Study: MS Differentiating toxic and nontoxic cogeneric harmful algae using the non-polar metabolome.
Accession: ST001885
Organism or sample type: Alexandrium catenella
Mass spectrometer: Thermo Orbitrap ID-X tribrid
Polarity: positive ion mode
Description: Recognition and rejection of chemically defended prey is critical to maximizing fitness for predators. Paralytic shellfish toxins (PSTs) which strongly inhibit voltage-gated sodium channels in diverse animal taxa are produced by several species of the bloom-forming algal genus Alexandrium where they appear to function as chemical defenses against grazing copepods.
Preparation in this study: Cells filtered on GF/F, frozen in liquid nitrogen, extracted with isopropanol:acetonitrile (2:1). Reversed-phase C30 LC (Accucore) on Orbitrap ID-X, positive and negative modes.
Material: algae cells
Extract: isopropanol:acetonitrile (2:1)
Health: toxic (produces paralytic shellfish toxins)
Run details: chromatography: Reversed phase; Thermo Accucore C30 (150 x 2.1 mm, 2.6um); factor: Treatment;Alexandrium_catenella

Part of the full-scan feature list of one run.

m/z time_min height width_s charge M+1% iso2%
808.776 9.12 4.1e6 4 1 48 13
1020.917 9.12 8.2e5 5 1 64 -
813.731 9.12 7.0e5 5 1 63 19
878.854 9.12 6.9e5 4 1 61 17
892.870 9.12 4.8e5 4 1 69 29
960.798 9.12 4.6e5 5 - - -
1046.932 9.12 4.6e5 8 1 89 -
464.373 9.12 4.3e5 18 - - -
1222.995 9.13 1.3e6 12 1 82 -
926.818 9.13 1.2e6 6 1 58 -
1172.979 9.13 5.3e5 7 1 85 -
866.854 9.13 5.0e5 5 1 73 19
782.760 9.14 3.5e6 4 1 58 13
932.901 9.14 8.6e5 4 1 67 25
946.917 9.14 5.6e5 4 1 64 33
1030.880 9.15 3.4e6 5 1 81 23
862.823 9.15 2.9e6 4 1 60 17
787.715 9.15 9.6e5 4 1 52 13
852.838 9.15 6.9e5 4 1 62 23
867.778 9.15 5.8e5 4 1 59 26
1096.948 9.16 3.1e6 8 1 78 29
1167.026 9.16 8.0e5 6 1 67 33
1148.979 9.17 2.7e6 6 1 75 35
1101.903 9.17 1.1e6 7 1 88 28
1225.008 9.17 8.5e5 6 1 87 44
1153.935 9.17 7.8e5 6 1 87 39
836.807 9.17 7.5e5 5 1 66 15
1174.995 9.17 6.3e5 6 1 93 27
1035.835 9.17 4.3e5 4 1 84 35
1009.820 9.18 2.0e6 4 1 71 32
1074.943 9.18 1.1e6 5 1 78 28
1088.958 9.18 8.7e5 5 1 78 34
1181.042 9.18 4.6e5 7 1 92 35
1054.880 9.20 1.9e6 4 1 81 32
413.266 9.21 1.8e6 7 1 25 4
301.141 9.22 6.2e5 7 - - -
980.864 9.23 9.1e5 3 - - -
1207.058 9.23 4.6e5 6 - - -
1249.011 9.23 4.4e5 12 1 94 -
930.848 9.24 1.4e6 4 1 57 -
756.666 9.24 1.3e6 4 1 63 14
954.849 9.24 1.2e6 4 1 73 27
932.864 9.24 9.7e5 4 1 71 -
909.788 9.25 3.3e6 4 1 63 18
1617.450 9.25 4.9e5 3 1 123 80
988.927 9.26 3.4e6 5 1 70 24
951.760 9.27 9.5e5 5 1 53 -
1770.572 9.27 9.1e5 4 1 127 79
928.833 9.27 7.6e5 4 - - -
1201.011 9.27 5.8e5 5 1 88 -
1765.617 9.28 4.5e6 3 1 120 80
577.519 9.28 1.4e6 4 1 33 -
899.746 9.28 9.0e5 6 1 61 -
1251.026 9.28 9.0e5 4 1 62 28
919.844 9.28 8.9e5 3 1 72 -
173.449 9.28 6.6e5 6 - - -
961.899 9.28 5.1e5 4 - - -
1744.556 9.29 4.5e6 4 1 133 84
920.864 9.29 1.3e6 6 1 82 -
929.836 9.29 8.7e5 3 - - -
892.833 9.29 6.1e5 4 1 83 -
606.554 9.29 5.2e5 4 - - -
934.880 9.30 3.9e6 4 1 56 9
579.535 9.30 1.8e6 5 1 32 -
910.822 9.30 1.7e6 4 1 72 32
173.448 9.30 9.7e5 3 - - -
1030.880 9.30 9.6e5 5 - - -
605.550 9.30 7.7e5 4 - - -
922.880 9.31 2.8e6 4 1 62 20
1713.586 9.31 2.6e6 4 1 122 77
1080.895 9.31 2.4e6 4 1 83 31
1269.095 9.31 1.4e6 4 1 83 38
1098.964 9.31 1.1e6 6 1 82 -
1022.932 9.31 7.7e5 3 1 84 -
1718.541 9.31 5.5e5 4 1 121 50
361.222 9.31 4.3e5 23 - - -
1031.884 9.32 1.1e6 4 - - -
1145.042 9.32 7.2e5 4 - - -
1125.981 9.32 7.1e5 4 - - -
1079.919 9.33 1.1e6 4 1 53 -
1050.955 9.33 8.7e5 7 - - -
1074.964 9.34 3.2e6 9 1 78 -
1006.895 9.34 1.6e6 4 1 88 39
857.757 9.34 9.7e5 5 1 73 -
1119.026 9.34 5.3e5 7 1 101 -
1133.042 9.34 4.7e5 7 - - -
794.681 9.35 1.6e6 3 1 64 18
1053.903 9.35 8.1e5 7 1 70 -
806.796 9.35 4.8e5 3 1 62 -
962.854 9.35 4.7e5 3 1 88 -
1127.919 9.35 1.6e6 6 1 75 37
458.420 9.35 1.0e6 144 - - -
1175.998 9.35 5.2e5 10 - - -
955.852 9.36 1.4e6 7 1 23 -
1148.979 9.37 3.1e6 8 1 93 -
413.266 9.37 1.1e6 9 1 27 -
1193.042 9.37 8.5e5 8 1 101 -
1207.057 9.37 6.9e5 7 1 93 -
1153.934 9.37 6.5e5 6 1 83 -
1315.203 9.37 6.4e5 3 1 98 40
957.867 9.37 4.7e5 2 1 57 -
1020.874 9.38 8.9e5 4 1 66 25
1174.995 9.38 5.3e5 9 - - -
1100.979 9.39 4.0e6 4 1 77 34
956.864 9.39 1.3e6 3 1 60 20
1235.089 9.39 1.1e6 7 1 102 41
1105.935 9.39 9.2e5 4 1 75 26
1171.058 9.39 6.2e5 4 1 93 48
1076.958 9.39 4.4e5 4 1 106 35
1048.948 9.40 3.2e6 8 1 69 -
1155.950 9.40 2.5e6 6 1 84 33
1221.073 9.40 1.6e6 7 1 90 44
1011.835 9.40 6.1e5 4 1 79 25
1185.073 9.40 6.1e5 4 1 77 -
1090.974 9.40 5.0e5 4 1 91 37
1181.966 9.41 1.1e6 5 1 80 34
1129.935 9.41 1.1e6 4 1 79 29
1247.089 9.41 6.3e5 8 1 88 45
1261.105 9.41 4.7e5 6 1 86 41
1203.026 9.42 2.1e6 4 1 78 40
1195.057 9.42 6.8e5 5 1 100 44
916.870 9.42 5.2e5 3 1 57 -
1000.927 9.42 4.9e5 4 1 99 -
1207.981 9.42 4.2e5 3 1 86 32
954.849 9.43 2.2e6 7 - - -
985.820 9.43 1.6e6 3 1 67 23
1050.943 9.43 1.5e6 4 1 84 31
906.885 9.43 1.4e6 3 1 65 26
1064.958 9.43 1.3e6 3 1 73 31
1058.911 9.43 1.1e6 4 1 72 30
920.901 9.43 1.1e6 3 1 70 25
841.762 9.43 1.0e6 3 1 59 21
974.948 9.43 9.6e5 3 1 60 20
960.932 9.43 9.5e5 3 1 69 32
1209.072 9.43 5.8e5 5 1 85 -
895.809 9.43 5.7e5 4 1 56 15
822.713 9.43 4.3e5 4 1 45 -
935.804 9.43 4.2e5 4 1 66 -
880.870 9.44 1.1e6 3 1 64 24
864.838 9.44 1.0e6 4 1 66 20
894.885 9.44 9.6e5 4 1 55 22
815.747 9.44 8.4e5 3 1 52 -
1014.943 9.44 4.6e5 4 1 57 -
1329.073 9.44 4.5e5 4 1 111 62
1303.058 9.45 9.7e5 3 1 92 51
1147.058 9.47 2.0e6 5 1 81 33
1126.995 9.47 1.2e6 4 1 81 24
1081.935 9.48 2.0e6 4 1 91 26
1050.964 9.48 2.0e6 4 1 79 30
1161.073 9.48 1.7e6 4 1 89 38
1016.958 9.48 1.6e6 4 1 77 30
935.874 9.48 1.2e6 4 1 16 -
937.820 9.48 1.0e6 4 1 67 26
983.883 9.48 9.6e5 7 1 32 -
1154.013 9.48 7.2e5 6 1 40 -
1795.663 9.49 3.5e6 3 1 141 92
1002.942 9.49 2.6e6 4 1 65 21
1107.950 9.49 1.8e6 3 1 60 22
956.864 9.49 1.3e6 4 1 73 18
962.911 9.49 1.2e6 4 1 68 -
1821.679 9.49 9.9e5 2 1 127 76
1800.619 9.49 8.8e5 2 1 92 81
948.895 9.49 6.5e5 4 1 65 -
464.373 9.49 6.3e5 144 1 37 -
1121.042 9.49 5.4e5 3 1 72 -
832.812 9.49 4.9e5 4 1 54 -
173.448 9.49 4.5e5 6 - - -
1173.073 9.50 1.6e6 4 1 99 38
1187.089 9.50 1.2e6 4 1 73 28
806.796 9.50 9.7e5 4 1 64 19
1297.125 9.50 7.1e5 2 1 82 23
1034.927 9.50 5.2e5 3 1 73 -
607.566 9.50 4.9e5 3 1 45 -
938.854 9.50 4.4e5 4 1 85 -
577.519 9.50 4.2e5 3 - - -
1229.042 9.51 1.3e6 4 1 94 44
1557.449 9.51 1.3e6 3 1 88 51
885.789 9.51 6.0e5 2 1 51 -
1333.250 9.52 1.3e6 5 1 111 47
1984.853 9.52 4.7e5 4 1 88 49
173.449 9.52 4.4e5 6 - - -
1562.405 9.52 4.2e5 3 1 101 -
1969.835 9.53 2.0e6 3 1 141 -
982.880 9.53 1.4e6 6 - - -
950.911 9.53 1.1e6 4 1 72 29
1155.026 9.53 7.1e5 3 1 78 -
1324.190 9.53 6.1e5 3 1 102 48
1974.791 9.53 4.5e5 2 1 166 -
369.352 9.54 4.2e6 4 1 25 -
668.634 9.54 2.9e6 3 1 41 13
1129.011 9.54 2.7e6 4 1 87 -
371.316 9.54 2.3e6 18 1 29 -
1307.235 9.54 1.9e6 3 1 109 50
1249.104 9.54 1.3e6 3 1 69 28
338.342 9.54 9.6e5 139 1 26 -
1957.835 9.54 8.9e5 2 1 155 109
1263.120 9.54 6.9e5 4 1 122 40
1359.266 9.54 5.4e5 3 1 100 53
1302.208 9.54 5.1e5 3 1 90 -
1209.997 9.54 5.0e5 4 1 94 40
1275.120 9.54 4.6e5 3 1 98 41
205.086 9.54 4.4e5 92 - - -
1293.219 9.55 4.4e6 3 1 99 51
279.159 9.55 1.6e6 13 1 20 -
1183.982 9.55 1.2e6 3 1 82 36
1943.819 9.55 1.1e6 3 1 147 -
836.728 9.55 6.7e5 4 1 68 28
1281.219 9.55 5.4e5 4 1 102 54
1931.819 9.55 5.3e5 3 1 154 -
1917.804 9.56 5.6e5 3 1 166 107
1347.266 9.57 1.2e6 4 1 112 55
1267.203 9.57 9.6e5 3 1 87 47
984.896 9.58 9.6e5 4 1 71 27
1119.005 9.58 8.1e5 3 1 71 34
1039.866 9.58 6.2e5 4 1 74 29
958.880 9.58 4.2e6 3 1 70 24
1079.977 9.58 1.6e6 3 1 47 10
1092.990 9.58 1.6e6 3 1 76 30
1013.851 9.58 1.1e6 4 1 82 26
1232.061 9.58 5.5e5 5 1 48 15
1028.958 9.58 4.8e5 3 1 52 -
838.823 9.60 1.6e6 3 1 66 22
1060.927 9.60 6.8e5 3 1 72 27
1109.966 9.61 4.3e6 4 1 79 28
1189.104 9.61 4.0e6 3 1 83 36
850.786 9.61 8.1e5 2 1 44 13
848.771 9.61 6.4e5 5 - - -
922.786 9.61 5.5e5 3 1 79 -
1078.995 9.62 2.4e6 3 1 81 29
1157.042 9.62 9.0e5 3 1 73 19
987.914 9.62 5.5e5 8 - - -
1149.073 9.62 4.5e5 3 1 86 38
1201.104 9.63 1.3e6 3 1 68 38
1135.981 9.63 1.2e6 3 1 88 31
1030.974 9.63 9.7e5 7 1 81 30
1215.120 9.63 9.0e5 4 1 90 39
1044.989 9.63 8.7e5 7 1 69 24
965.851 9.63 5.5e5 7 1 68 30
1257.073 9.64 1.2e6 4 1 107 46
939.835 9.67 3.6e6 4 1 61 19
978.942 9.67 6.6e5 4 1 82 21
992.958 9.67 5.0e5 4 1 75 34
990.943 9.67 4.3e5 4 1 69 -
1241.021 9.68 1.3e6 3 1 85 41
986.911 9.69 8.3e5 8 - - -
1408.284 9.70 4.6e5 3 1 97 53
1403.328 9.71 3.4e6 3 1 112 64
279.159 9.71 1.2e6 127 - - -
1386.302 9.71 4.9e5 3 1 98 50
876.802 9.72 1.0e6 6 - - -
1036.927 9.72 1.0e6 4 1 66 30
848.770 9.72 7.9e5 2 1 52 -
822.755 9.72 7.7e5 4 1 60 15
850.786 9.72 7.3e5 7 1 56 -
922.786 9.72 7.1e5 2 1 64 -
1159.057 9.73 1.9e6 4 1 79 24
1377.313 9.73 1.6e6 4 1 110 55
1203.120 9.74 3.0e6 3 1 78 35
1137.997 9.74 3.0e6 3 1 76 32
1217.136 9.74 2.0e6 4 1 95 36
1107.026 9.74 1.0e6 3 1 77 30
1088.958 9.74 8.0e5 3 1 85 44
472.436 9.75 5.2e5 25 - - -
1351.297 9.75 4.5e5 4 1 119 73
1059.005 9.79 5.6e5 4 1 73 28
1047.005 9.80 3.4e6 4 1 74 30
448.327 9.80 6.0e5 142 - - -
967.866 9.81 2.9e6 3 1 63 24
936.896 9.81 1.6e6 4 1 56 18
990.942 9.94 7.9e5 4 1 78 27
822.755 10.05 6.6e5 5 1 65 14
922.786 10.05 5.9e5 3 1 73 25
848.770 10.05 5.6e5 5 1 64 -
876.802 10.08 9.8e5 5 1 63 -
850.786 10.08 8.0e5 2 1 62 -
493.408 10.10 1.6e6 143 - - -
1301.166 10.18 8.6e5 4 1 119 56
876.802 10.19 8.6e5 2 1 63 -
850.786 10.19 6.8e5 2 1 64 17
922.786 10.29 5.6e5 2 1 61 14
850.786 10.29 4.8e5 2 - - -
922.786 10.35 5.4e5 2 1 71 17
822.755 10.35 5.2e5 3 - - -
922.786 10.52 9.0e5 2 1 68 -
876.802 10.52 8.5e5 2 1 58 22
822.755 10.52 8.3e5 2 1 60 14
848.770 10.52 8.2e5 2 1 52 -
850.786 10.52 6.5e5 2 1 53 20
894.755 10.52 5.9e5 2 1 75 -
896.770 10.52 4.7e5 2 1 46 -
868.739 10.52 4.7e5 2 1 56 15
922.786 10.87 3.2e6 2 1 65 -
848.770 10.87 2.7e6 2 1 54 -
876.802 10.87 2.6e6 2 1 63 -
822.755 10.87 2.3e6 2 1 65 17
894.755 10.87 2.1e6 2 1 66 -
850.786 10.87 1.9e6 2 1 56 16
868.739 10.87 1.9e6 2 1 56 -
968.770 10.87 1.5e6 2 - - -
896.770 10.87 1.3e6 3 1 68 -
794.724 10.87 9.9e5 2 1 55 -
840.708 10.87 5.4e5 3 - - -
872.770 10.87 5.1e5 3 - - -
919.758 10.87 4.3e5 3 - - -
844.739 10.87 4.3e5 3 - - -
876.802 11.04 8.2e5 2 1 60 16
922.786 11.04 8.1e5 2 1 64 -
822.755 11.04 7.5e5 2 1 52 13
848.771 11.04 7.2e5 2 1 56 -
850.786 11.04 5.4e5 2 1 68 24
894.755 11.04 4.7e5 2 1 67 -
413.266 11.16 3.4e6 103 - - -
301.141 11.16 1.5e6 106 - - -
480.396 11.54 5.4e5 146 - - -
876.802 11.56 6.8e5 2 1 58 10
922.786 11.56 6.8e5 2 1 52 -
822.755 11.56 6.5e5 2 1 56 -
848.770 11.56 5.9e5 2 1 61 -
850.786 11.56 4.5e5 2 1 66 -
414.270 11.64 9.5e5 101 - - -
393.298 11.70 5.4e5 88 - - -
892.833 11.74 8.6e5 3 1 64 -
946.880 11.74 8.5e5 3 1 59 -
918.849 11.74 7.2e5 3 1 64 -
932.864 11.74 5.3e5 4 1 63 -
902.817 11.74 4.9e5 3 1 54 -
934.880 11.74 4.9e5 3 1 59 -
894.755 11.75 3.5e6 3 1 63 -
800.604 11.75 2.6e6 3 1 42 12
868.739 11.75 2.5e6 3 1 60 17
786.588 11.75 2.5e6 3 1 54 14
896.770 11.75 2.3e6 3 1 70 22
968.770 11.75 2.1e6 3 1 72 18
772.573 11.75 1.5e6 3 1 40 19
794.724 11.75 1.5e6 3 1 53 22
886.692 11.75 1.4e6 3 1 66 -
948.802 11.75 1.3e6 3 1 64 -
750.559 11.75 1.2e6 2 1 58 13
940.739 11.75 1.1e6 3 1 65 -
886.619 11.75 9.3e5 3 1 67 22
881.757 11.75 9.2e5 3 1 64 18
914.723 11.75 8.9e5 2 1 59 -
853.726 11.75 8.9e5 3 1 61 -
844.739 11.75 8.3e5 3 1 55 -
906.849 11.75 8.3e5 3 1 64 21
974.813 11.75 8.3e5 4 1 28 -
927.742 11.75 8.2e5 3 1 64 15
874.786 11.75 8.1e5 3 1 52 -
846.755 11.75 8.1e5 2 1 66 -
827.710 11.75 8.1e5 3 1 68 -
918.755 11.75 8.1e5 3 1 85 -
872.770 11.75 8.0e5 4 1 67 -
899.710 11.75 8.0e5 2 1 50 -
860.676 11.75 7.9e5 2 1 58 24
994.786 11.75 7.7e5 2 1 65 -
840.708 11.75 7.1e5 3 1 58 -
926.745 11.75 7.1e5 4 - - -
932.676 11.75 7.0e5 2 1 58 -
855.741 11.75 7.0e5 2 1 56 -
764.575 11.75 6.3e5 3 1 54 20
818.724 11.75 6.3e5 3 1 66 -
912.729 11.75 6.0e5 2 1 48 -
873.694 11.75 5.9e5 2 1 63 -
436.342 11.75 5.8e5 3 1 20 -
890.724 11.75 5.7e5 3 1 60 -
872.604 11.75 5.4e5 3 1 48 -
920.864 11.75 5.3e5 3 1 71 -
992.864 11.75 4.9e5 3 1 69 -
820.739 11.75 4.7e5 3 1 53 -
173.449 11.75 4.6e5 2 - - -
960.895 11.75 4.6e5 3 1 70 -
658.541 11.75 4.4e5 4 1 43 -
976.599 11.75 4.4e5 2 1 28 -
920.698 11.75 4.3e5 4 - - -
964.833 11.75 4.2e5 3 1 62 -
226.951 11.76 2.5e6 7 1 5 -
430.914 11.76 2.1e6 7 1 7 -
566.889 11.76 1.5e6 7 1 20 -
498.901 11.76 1.4e6 7 1 8 -
634.876 11.76 1.4e6 6 1 10 -
702.864 11.76 1.1e6 7 1 11 -
770.851 11.76 1.1e6 7 1 20 -
362.926 11.76 9.3e5 7 - - -
838.838 11.76 8.8e5 7 1 18 -
906.826 11.76 8.1e5 6 1 23 -
158.964 11.76 5.1e5 6 - - -
1110.788 11.76 4.4e5 6 - - -
1042.801 11.77 5.1e5 7 1 19 -
490.374 11.84 5.3e5 2 - - -
814.619 11.85 1.7e6 2 1 58 14
786.588 11.85 1.1e6 2 1 45 13
800.604 11.85 1.0e6 2 1 56 17
772.572 11.85 6.7e5 2 1 47 -
